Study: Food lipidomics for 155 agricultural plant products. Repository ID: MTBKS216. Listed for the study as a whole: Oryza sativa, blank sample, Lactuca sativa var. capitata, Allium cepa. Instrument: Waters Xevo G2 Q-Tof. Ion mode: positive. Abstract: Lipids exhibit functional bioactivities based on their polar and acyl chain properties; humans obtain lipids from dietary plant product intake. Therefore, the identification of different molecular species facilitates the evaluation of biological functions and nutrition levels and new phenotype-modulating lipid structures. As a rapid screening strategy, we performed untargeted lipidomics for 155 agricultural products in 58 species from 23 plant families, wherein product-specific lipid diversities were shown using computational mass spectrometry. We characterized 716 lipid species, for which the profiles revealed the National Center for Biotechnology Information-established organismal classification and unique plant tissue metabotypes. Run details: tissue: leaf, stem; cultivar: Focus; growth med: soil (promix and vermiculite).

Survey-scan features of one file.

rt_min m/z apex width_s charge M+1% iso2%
7.39 817.716 4.0e2 5 - - -
7.39 575.504 3.7e2 11 1 58 -
7.41 897.686 1.2e3 6 - - -
7.41 1449.995 7.0e2 7 - - -
7.41 920.313 6.0e2 6 - - -
7.41 391.338 4.5e2 3 - - -
7.41 784.590 3.9e2 5 - - -
7.41 1024.848 3.8e2 7 - - -
7.41 927.752 3.0e2 10 - - -
7.42 893.556 1.4e3 10 - - -
7.42 1022.841 7.1e2 6 - - -
7.42 912.743 5.8e2 6 - - -
7.42 913.669 5.8e2 6 - - -
7.42 785.753 4.9e2 8 - - -
7.42 1011.860 4.7e2 9 - - -
7.42 907.760 4.3e2 7 - - -
7.42 948.767 4.1e2 7 - - -
7.43 873.587 9.9e2 8 - - -
7.43 778.697 7.3e2 8 - - -
7.43 740.671 6.9e2 9 - - -
7.43 445.387 5.7e2 5 - - -
7.43 413.320 4.9e2 6 - - -
7.43 1039.887 3.8e2 5 - - -
7.43 111.091 3.4e2 35 - - -
7.45 934.801 1.5e3 8 - - -
7.45 1470.041 1.0e3 10 - - -
7.45 203.182 7.1e2 6 - - -
7.45 1465.982 5.3e2 7 - - -
7.45 645.351 5.3e2 5 - - -
7.45 716.514 4.7e2 8 - - -
7.45 595.458 4.4e2 5 - - -
7.45 623.626 3.3e2 6 - - -
7.47 783.570 7.6e2 18 - - -
7.47 1049.861 5.3e2 9 - - -
7.47 928.778 3.5e2 10 - - -
7.48 714.513 7.1e2 10 - - -
7.48 534.422 5.9e2 10 - - -
7.48 643.569 5.7e2 4 - - -
7.48 741.689 4.7e2 8 - - -
7.48 854.753 4.7e2 8 - - -
7.48 870.663 3.8e2 6 - - -
7.48 625.428 3.3e2 5 - - -
7.50 704.634 8.9e2 4 - - -
7.50 894.558 7.4e2 10 - - -
7.50 551.430 7.2e2 17 - - -
7.50 914.841 6.2e2 4 - - -
7.50 779.697 4.3e2 3 - - -
7.50 786.602 3.8e2 7 - - -
7.50 1050.877 3.7e2 11 - - -
7.50 856.751 3.6e2 6 - - -
7.50 974.812 3.1e2 5 - - -
7.51 887.785 5.4e2 5 1 63 -
7.51 766.632 5.1e2 5 - - -
7.51 919.782 4.7e2 5 - - -
7.51 926.759 4.5e2 10 - - -
7.51 795.721 4.4e2 3 - - -
7.52 1036.894 9.1e2 12 1 39 -
7.52 783.649 7.3e2 5 - - -
7.52 883.765 7.0e2 4 - - -
7.52 882.759 4.8e2 5 1 86 -
7.52 914.797 4.2e2 5 - - -
7.52 1049.888 3.3e2 10 - - -
7.52 898.780 3.1e2 4 - - -
7.52 691.493 3.0e2 14 - - -
7.52 973.817 3.0e2 12 - - -
7.53 959.817 1.2e3 9 1 58 -
7.53 1468.043 1.1e3 7 - - -
7.53 844.730 7.9e2 2 - - -
7.53 1471.960 4.4e2 3 - - -
7.53 846.756 3.9e2 8 - - -
7.53 846.788 3.8e2 9 - - -
7.54 758.577 1.2e3 5 - - -
7.54 782.655 7.5e2 5 - - -
7.54 997.872 7.1e2 5 - - -
7.54 759.539 6.7e2 5 - - -
7.54 1449.975 4.5e2 11 1 141 -
7.54 338.334 3.8e2 10 - - -
7.54 629.583 3.0e2 3 - - -
7.55 444.373 1.3e3 12 - - -
7.55 782.575 1.3e3 11 - - -
7.55 391.283 1.3e3 16 - - -
7.55 1009.880 8.4e2 6 - - -
7.55 391.331 8.4e2 7 - - -
7.55 767.711 8.2e2 8 - - -
7.55 894.539 8.2e2 5 - - -
7.55 671.611 7.8e2 9 - - -
7.55 760.582 6.8e2 3 - - -
7.55 699.520 4.8e2 8 - - -
7.55 579.409 4.7e2 10 - - -
7.55 171.150 3.3e2 12 - - -
7.55 867.743 3.0e2 3 - - -
7.56 149.930 1.5e3 10 - - -
7.56 203.178 1.3e3 7 - - -
7.56 1183.787 1.0e3 4 - - -
7.56 997.859 6.6e2 5 - - -
7.56 712.497 5.9e2 5 - - -
7.56 1038.883 5.8e2 27 - - -
7.56 873.578 5.5e2 14 - - -
7.56 543.500 4.4e2 15 - - -
7.56 679.559 4.3e2 5 - - -
7.56 844.603 3.6e2 17 - - -
7.56 129.100 3.6e2 7 - - -
7.56 991.834 3.0e2 8 - - -
7.56 1419.024 2.9e2 8 - - -
7.56 1085.731 2.8e2 11 - - -
7.57 147.931 1.5e3 11 - - -
7.57 610.535 1.0e3 5 - - -
7.57 872.632 9.1e2 7 - - -
7.57 780.547 4.3e2 5 - - -
7.57 457.374 4.1e2 7 - - -
7.57 1471.003 3.8e2 5 - - -
7.57 1447.973 3.2e2 10 - - -
7.57 926.773 2.7e2 5 - - -
7.58 445.382 1.3e3 7 1 37 -
7.58 149.933 8.5e2 8 - - -
7.58 749.620 6.7e2 10 - - -
7.58 756.559 6.2e2 19 - - -
7.58 443.366 6.0e2 7 - - -
7.58 137.131 5.5e2 5 - - -
7.58 269.226 4.9e2 7 - - -
7.58 552.438 4.4e2 7 - - -
7.58 597.493 4.1e2 9 - - -
7.58 575.504 3.9e2 11 - - -
7.58 255.212 3.4e2 5 - - -
7.58 267.207 3.0e2 11 - - -
7.58 715.491 2.7e2 7 - - -
7.60 706.702 1.5e3 6 - - -
7.60 188.958 1.4e3 11 - - -
7.60 190.957 1.2e3 12 - - -
7.60 764.633 8.8e2 10 - - -
7.60 598.431 6.9e2 6 - - -
7.60 1465.014 5.6e2 5 1 65 -
7.60 399.312 4.4e2 5 - - -
7.60 643.432 4.1e2 10 - - -
7.60 907.519 2.9e2 7 - - -
7.62 444.377 1.3e3 9 - - -
7.62 782.565 9.7e2 26 - - -
7.62 149.023 9.3e2 53 - - -
7.62 597.430 7.7e2 7 - - -
7.62 673.480 3.3e2 7 - - -
7.62 1452.005 3.3e2 10 - - -
7.64 654.622 1.1e3 8 - - -
7.64 722.721 1.1e3 3 - - -
7.64 793.708 8.8e2 8 - - -
7.64 898.736 4.9e2 11 - - -
7.64 747.579 3.8e2 4 - - -
7.64 279.156 3.5e2 3 - - -
7.64 873.651 3.1e2 25 - - -
7.66 1054.304 1.1e3 5 - - -
7.66 894.523 6.5e2 8 - - -
7.66 924.772 5.2e2 13 - - -
7.66 1057.292 4.6e2 5 - - -
7.66 635.627 4.3e2 5 - - -
7.66 241.203 3.3e2 15 - - -
7.68 915.689 1.2e3 6 1 67 -
7.68 1010.827 1.1e3 10 - - -
7.68 911.811 9.5e2 10 - - -
7.68 900.701 9.5e2 7 - - -
7.68 1056.317 7.0e2 7 - - -
7.68 895.532 6.4e2 10 - - -
7.68 1024.844 6.3e2 11 - - -
7.68 968.806 5.9e2 6 - - -
7.68 652.664 4.1e2 14 - - -
7.68 1024.874 3.9e2 6 - - -
7.68 794.726 3.2e2 4 - - -
7.70 1010.848 1.2e3 10 1 80 40
7.70 690.505 1.2e3 23 - - -
7.70 190.951 5.8e2 11 - - -
7.70 653.663 3.1e2 16 - - -
7.70 784.579 2.6e2 16 - - -
7.73 1470.016 3.0e2 10 1 102 -
7.74 995.331 6.1e2 5 - - -
7.76 714.499 1.1e3 8 - - -
7.76 864.772 7.6e2 10 - - -
7.76 997.859 6.4e2 8 - - -
7.76 635.560 3.4e2 14 - - -
7.76 885.778 3.4e2 15 - - -
7.76 895.519 3.1e2 8 - - -
7.76 820.740 3.1e2 8 - - -
7.78 1035.870 7.3e2 10 - - -
7.78 783.685 5.0e2 6 - - -
7.78 886.762 4.8e2 9 - - -
7.78 338.340 4.1e2 26 - - -
7.78 635.633 4.0e2 13 - - -
7.81 1036.871 7.8e2 10 - - -
7.81 893.534 7.6e2 15 - - -
7.81 645.599 7.4e2 8 - - -
7.81 688.483 6.1e2 18 - - -
7.81 217.195 5.5e2 6 - - -
7.81 599.496 4.7e2 15 - - -
7.81 783.573 4.2e2 14 - - -
7.84 151.076 1.3e3 6 - - -
7.84 806.727 1.2e3 11 - - -
7.84 391.279 9.9e2 11 1 41 -
7.84 788.578 9.0e2 5 - - -
7.84 409.383 7.0e2 6 - - -
7.84 715.506 4.5e2 17 - - -
7.84 780.531 3.2e2 10 - - -
7.84 1009.858 3.2e2 6 - - -
7.87 665.671 3.7e2 15 - - -
7.87 759.567 3.7e2 18 - - -
7.87 673.484 2.7e2 9 - - -
7.89 796.727 4.7e2 11 - - -
7.89 950.794 3.8e2 7 - - -
7.92 876.710 1.5e3 8 1 31 -
7.92 884.747 1.3e3 9 - - -
7.92 944.803 9.6e2 8 - - -
7.92 1000.847 7.6e2 7 - - -
7.92 964.806 7.3e2 8 - - -
7.92 941.788 6.8e2 9 - - -
7.92 1036.860 5.9e2 9 - - -
7.92 716.522 3.9e2 20 - - -
7.95 917.697 1.4e3 8 - - -
7.95 940.817 1.3e3 10 - - -
7.95 952.792 1.1e3 7 - - -
7.95 897.617 1.0e3 7 - - -
7.95 170.129 9.6e2 29 - - -
7.95 926.782 8.2e2 9 - - -
7.95 1026.872 7.5e2 8 - - -
7.95 987.632 5.7e2 5 - - -
7.95 984.828 4.1e2 6 - - -
7.97 945.822 1.3e3 6 - - -
7.97 1023.892 1.1e3 11 - - -
7.97 650.654 1.0e3 5 - - -
7.97 940.805 7.8e2 9 - - -
7.97 1026.894 4.9e2 9 - - -
7.97 985.852 3.2e2 5 - - -
7.99 832.734 1.5e3 5 - - -
7.99 910.789 1.1e3 8 - - -
7.99 1013.839 6.7e2 5 - - -
7.99 925.794 6.2e2 9 - - -
7.99 1027.858 5.7e2 11 - - -
7.99 919.701 4.3e2 6 - - -
7.99 955.823 3.2e2 10 - - -
8.00 795.725 1.5e3 12 - - -
8.00 690.517 7.4e2 13 - - -
8.00 707.707 6.7e2 5 - - -
8.00 968.823 4.7e2 7 - - -
8.00 954.784 4.5e2 7 - - -
8.00 845.751 3.6e2 8 - - -
8.01 391.268 8.5e2 5 - - -
8.01 681.697 2.8e2 9 - - -
8.02 939.837 8.4e2 4 - - -
8.02 809.756 6.3e2 5 - - -
8.02 860.776 3.9e2 7 - - -
8.02 834.741 3.4e2 4 - - -
8.02 780.568 3.2e2 14 - - -
8.02 715.514 3.0e2 3 - - -
8.03 861.762 5.8e2 3 - - -
8.03 902.746 5.5e2 2 - - -
8.03 171.146 5.0e2 3 - - -
8.03 1130.283 4.5e2 3 - - -
8.03 749.613 4.0e2 4 - - -
8.04 1130.327 9.5e2 5 1 68 -
8.04 783.734 8.5e2 5 1 50 -
8.04 1036.906 3.3e2 4 - - -
8.04 111.090 3.2e2 4 - - -
8.04 535.434 2.7e2 3 - - -
8.05 650.650 7.3e2 3 - - -
8.05 641.584 5.4e2 2 - - -
8.06 849.743 6.9e2 4 - - -
8.06 925.776 5.7e2 3 - - -
8.06 759.582 4.5e2 4 - - -
8.06 862.764 4.2e2 4 - - -
8.06 700.640 4.2e2 2 - - -
8.06 895.542 3.2e2 10 - - -
8.06 167.030 3.1e2 14 - - -
8.06 771.522 2.8e2 2 - - -
8.07 659.613 1.4e3 4 - - -
8.07 963.811 5.8e2 2 - - -
8.07 901.741 5.1e2 3 - - -
8.07 780.661 4.2e2 6 - - -
8.07 709.678 3.9e2 3 - - -
8.07 1128.329 9.5e2 5 - - -
8.07 940.849 8.0e2 2 - - -
8.07 964.827 6.9e2 3 - - -
8.07 734.729 4.6e2 3 - - -
8.07 926.804 3.6e2 3 - - -
8.07 872.576 1.5e3 25 - - -
8.07 886.787 6.5e2 3 - - -
8.07 663.575 6.3e2 3 - - -
8.07 535.422 3.7e2 4 - - -
8.08 654.584 3.8e2 3 - - -
8.08 792.563 3.2e2 3 - - -
8.08 850.782 3.0e2 3 - - -
8.08 451.497 2.7e2 2 - - -
8.08 631.607 2.6e2 4 - - -
8.08 690.502 9.6e2 4 - - -
8.08 899.807 8.4e2 4 1 39 -
8.08 784.570 7.1e2 3 - - -
8.08 963.830 5.5e2 5 - - -
8.08 695.457 5.2e2 2 - - -
8.08 756.554 5.0e2 1 - - -
8.09 899.761 3.7e2 2 - - -
8.09 129.103 3.6e2 5 - - -
8.09 536.372 3.0e2 3 - - -
8.09 889.783 2.8e2 1 - - -
8.09 1466.986 7.1e2 1 - - -
8.09 888.793 6.9e2 2 - - -
8.09 653.578 5.9e2 3 - - -
8.09 631.625 5.8e2 2 - - -
8.09 968.852 3.5e2 2 - - -
8.09 171.151 3.0e2 1 - - -
8.09 1036.876 2.7e2 2 - - -
8.10 637.555 1.2e3 6 1 52 -
8.10 766.653 1.1e3 7 - - -
8.10 630.622 7.0e2 5 - - -
8.10 811.716 3.2e2 4 - - -
8.10 667.667 3.2e2 2 - - -
8.10 938.773 3.0e2 2 - - -
8.10 874.787 1.1e3 1 - - -
8.10 771.544 5.6e2 2 - - -
8.10 664.661 4.5e2 2 - - -
8.10 1069.336 4.0e2 1 - - -
8.11 849.762 9.3e2 4 - - -
8.11 635.591 5.2e2 1 - - -
8.11 535.435 3.2e2 4 - - -
8.11 796.739 1.3e3 2 - - -
8.11 925.803 8.7e2 4 - - -
8.11 663.564 8.5e2 4 - - -
8.11 1068.352 6.7e2 2 1 73 87
8.11 636.569 6.5e2 4 - - -
8.11 759.572 5.0e2 5 - - -
8.11 273.259 4.4e2 2 - - -
8.11 886.802 3.3e2 3 - - -
8.11 689.497 3.1e2 4 - - -
8.11 290.287 2.8e2 1 - - -
8.11 940.816 8.2e2 1 - - -
8.11 810.748 7.9e2 3 - - -
8.11 680.689 6.6e2 7 - - -
8.11 773.523 6.1e2 4 - - -
8.11 836.766 5.4e2 2 - - -
8.11 708.638 3.8e2 3 - - -
8.11 924.784 3.8e2 2 - - -
8.11 410.385 3.7e2 1 - - -
8.11 358.369 3.4e2 3 - - -
8.11 664.582 3.4e2 4 - - -
8.12 409.381 7.9e2 4 - - -
8.12 1063.904 7.2e2 2 1 74 -
8.12 714.495 6.6e2 4 1 39 -
8.12 994.887 4.9e2 4 - - -
8.12 767.652 3.8e2 3 - - -
8.12 760.586 3.1e2 3 - - -
8.12 1464.995 2.6e2 3 - - -
8.12 190.959 7.4e2 4 - - -
8.12 886.759 6.9e2 4 - - -
8.12 895.539 4.1e2 4 - - -
8.12 723.683 3.3e2 9 - - -
8.14 782.560 8.4e2 4 1 59 -
8.14 910.781 8.1e2 8 - - -
8.14 995.861 6.3e2 6 - - -
8.14 766.661 5.8e2 9 - - -
8.14 392.287 5.3e2 5 - - -
8.14 863.783 5.0e2 7 - - -
8.14 118.084 2.7e2 5 - - -
8.15 871.581 1.5e3 7 - - -
8.15 931.787 9.8e2 6 1 58 -
8.15 708.670 8.1e2 5 - - -
8.15 690.498 7.7e2 10 1 41 -
8.15 851.761 5.7e2 8 - - -
8.15 917.795 3.6e2 8 - - -
8.15 970.839 2.8e2 6 - - -
8.17 872.655 1.2e3 4 - - -
8.17 1009.891 7.4e2 5 - - -
8.17 710.690 5.7e2 7 - - -
8.17 946.833 4.0e2 4 - - -
8.17 407.367 3.9e2 5 - - -
8.17 171.145 2.8e2 8 - - -
8.18 960.833 7.9e2 6 - - -
8.18 851.711 7.9e2 8 - - -
8.18 943.819 7.3e2 10 - - -
8.18 714.512 6.1e2 7 - - -
8.18 962.845 4.1e2 6 - - -
8.18 961.813 4.0e2 6 - - -
8.18 874.654 3.3e2 8 - - -
8.20 886.782 1.4e3 6 - - -
8.20 1002.875 8.9e2 8 - - -
8.20 902.794 5.6e2 6 - - -
8.20 929.804 5.2e2 8 1 41 -
8.23 988.858 1.1e3 8 1 87 53
8.23 583.509 4.6e2 6 - - -
8.24 383.330 1.2e3 6 1 23 -
8.24 611.547 9.7e2 5 - - -
8.24 912.812 6.8e2 9 - - -
8.24 1194.022 3.0e2 3 - - -
8.26 920.721 7.3e2 4 1 35 -
8.26 663.655 7.1e2 4 - - -
8.26 1028.884 6.6e2 3 - - -
8.26 942.844 6.5e2 10 - - -
8.26 759.557 5.4e2 6 - - -
8.26 1014.877 5.4e2 6 - - -
8.27 170.129 1.1e3 23 - - -
8.27 919.705 8.8e2 7 - - -
8.27 365.319 7.8e2 8 - - -
8.27 912.793 7.6e2 8 - - -
8.27 905.724 5.3e2 5 - - -
8.27 892.530 3.6e2 14 - - -
8.27 685.660 2.9e2 9 - - -
8.27 1016.861 2.8e2 6 - - -
8.29 902.813 8.3e2 13 - - -
